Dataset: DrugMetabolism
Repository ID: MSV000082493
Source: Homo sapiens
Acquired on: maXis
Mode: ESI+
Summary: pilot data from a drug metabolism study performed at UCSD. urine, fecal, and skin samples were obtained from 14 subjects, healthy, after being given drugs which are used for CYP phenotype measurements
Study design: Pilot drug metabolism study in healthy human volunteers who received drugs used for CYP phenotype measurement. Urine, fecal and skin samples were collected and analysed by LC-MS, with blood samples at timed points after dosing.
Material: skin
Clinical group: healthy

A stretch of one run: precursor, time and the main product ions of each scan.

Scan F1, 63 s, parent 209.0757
209.076:999  105.028:413  203.021:150  149.058:126  143.993:99  147.046:95  181.990:95  201.009:89  125.987:82  179.034:78  183.103:78  198.990:75  162.058:72  185.012:55

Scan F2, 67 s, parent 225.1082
225.109:999  206.076:341  215.057:124  171.049:118  141.955:109  143.934:89  183.135:83  123.077:77  123.017:73  189.126:73  206.978:73  83.044:70  207.146:70  167.061:67

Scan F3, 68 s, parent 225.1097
225.110:999  206.075:239  188.065:124  138.044:100  167.066:100  192.115:100  134.900:90  121.033:86  206.034:83  101.058:80  175.031:69  166.044:62  182.984:62  206.992:62

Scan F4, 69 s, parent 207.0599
207.060:999  105.030:163  120.039:99  204.055:81  181.997:70  190.084:70  130.044:66  172.029:64  162.096:59  205.031:55  159.943:51  133.101:48  142.091:48  184.021:48

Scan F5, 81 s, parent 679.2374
365.135:999  337.105:638  366.133:196  338.105:99  454.503:64  363.692:60  426.473:49  525.592:49  367.147:47  357.168:45  399.159:45  559.991:44  409.477:42  420.969:42

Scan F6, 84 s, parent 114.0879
114.086:999  90.942:95  97.057:87

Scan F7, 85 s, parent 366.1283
183.096:999  207.055:239  192.107:180  266.950:166  208.065:161  170.053:147  229.981:147  205.095:138  169.009:120  285.140:120  273.031:115  188.072:106  243.101:106  209.076:101

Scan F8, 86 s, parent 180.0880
180.087:999  171.084:748  162.075:134  147.063:130  159.094:120  169.066:107  125.070:100  125.091:100  97.987:87  126.999:87  132.998:87  155.035:80  105.023:74  135.006:60

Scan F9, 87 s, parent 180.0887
171.084:999  180.088:841  164.075:125  162.078:123  178.047:85  104.025:75  127.040:75  124.068:73  118.045:67  170.075:67  173.080:67  124.999:62  125.099:62  133.015:60

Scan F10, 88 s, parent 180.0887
180.088:999  171.084:960  178.056:82  125.094:73  143.107:62  137.036:56  164.061:56  163.950:50  174.986:49  107.079:47  162.083:42  151.069:39

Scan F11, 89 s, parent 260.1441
180.089:999  171.083:613  143.102:234  125.092:88  199.064:55  181.097:52  217.069:41  242.025:41

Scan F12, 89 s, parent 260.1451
180.089:999  171.084:351  143.105:146  243.033:56  125.092:49  217.069:44

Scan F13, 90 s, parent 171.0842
171.083:999  158.026:129  125.096:120  166.077:104  153.086:88  153.053:82  105.031:74  97.062:68  152.949:60  162.084:60  155.053:55  149.896:49

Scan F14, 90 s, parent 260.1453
180.089:999  171.084:365  143.102:236  181.093:69  217.072:69  162.079:69  125.093:51  181.053:44

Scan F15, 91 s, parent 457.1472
315.047:999  297.040:805  297.077:171  457.142:150  297.126:111  298.034:107  316.055:107  345.167:71  206.972:67  298.091:65  287.103:63  301.139:63  139.089:59  197.014:59

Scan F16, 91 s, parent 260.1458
180.089:999  171.083:257  217.071:69  143.107:64  235.087:49

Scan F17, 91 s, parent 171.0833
171.084:999  162.080:125  144.057:92  154.087:89  151.041:87  135.055:71  111.076:59  143.105:48  153.006:48

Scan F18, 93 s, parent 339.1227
337.105:999  180.088:119  183.096:96  257.092:57

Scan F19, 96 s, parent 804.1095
183.098:999  184.103:298  643.998:216  560.029:155  645.025:117  520.426:98  372.379:95  375.037:92  783.881:86  418.027:82  451.437:82  402.940:79  493.043:76  508.207:76

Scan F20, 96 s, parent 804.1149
183.097:999  644.014:190  650.128:153  589.146:123  641.114:113  238.079:95  667.294:89  184.096:86  195.066:86  261.099:86  450.905:86  529.629:86  586.272:86  390.094:77

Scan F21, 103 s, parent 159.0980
141.090:999  97.060:364  99.077:163  123.082:102  159.098:102  95.080:88  124.998:72  125.955:56  141.049:54  113.095:50  132.991:48  141.956:48  105.064:46  142.092:46

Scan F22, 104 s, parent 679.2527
365.139:999  337.102:554  366.137:230  338.105:158  164.081:88  367.144:63  401.443:60  468.091:55  426.115:53  536.763:53  303.120:49  422.818:47  347.024:46  492.003:44

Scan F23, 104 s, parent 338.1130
181.081:999  338.109:974  183.100:150  203.046:40

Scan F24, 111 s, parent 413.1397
413.145:999  225.108:137  343.162:113  250.089:104  271.044:104  189.118:101  255.115:95  199.056:92  229.040:83  365.125:80  195.055:77  261.117:77  334.100:77  343.780:77

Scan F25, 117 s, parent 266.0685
239.951:999  243.061:795  127.069:714  231.069:714  215.025:693  234.065:673  131.004:632  195.936:571  156.902:551  244.077:510  176.988:469  245.041:449  197.018:408  119.053:388

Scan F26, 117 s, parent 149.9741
149.973:999  105.029:289  125.033:55  138.052:55  112.038:53  119.083:53  114.996:51  134.938:51  80.983:49  132.000:45  106.035:43

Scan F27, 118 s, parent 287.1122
287.113:999  172.035:121  277.061:81  202.096:79  220.078:76  135.113:74  179.036:71  241.080:64  99.038:62  235.131:62  147.074:59  167.025:57  110.031:54  160.973:54

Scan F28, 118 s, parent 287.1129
287.110:999  244.109:125  143.029:101  143.007:99  211.044:99  226.100:99  242.092:99  252.069:93  215.030:86  245.040:86  285.028:83  95.084:80  247.047:73  209.133:70

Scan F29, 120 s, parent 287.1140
287.112:999  285.171:252  226.096:91  233.095:71  170.019:57  197.116:49  187.064:48  267.158:48  167.072:45  172.042:43  199.045:43  271.187:42  81.069:40  247.047:39

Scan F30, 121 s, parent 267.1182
141.087:999  164.012:772  219.099:681  195.097:613  210.047:613  156.971:567  165.047:567  148.988:522  180.099:522  191.021:522  199.024:500  239.055:500  173.016:477  177.082:454
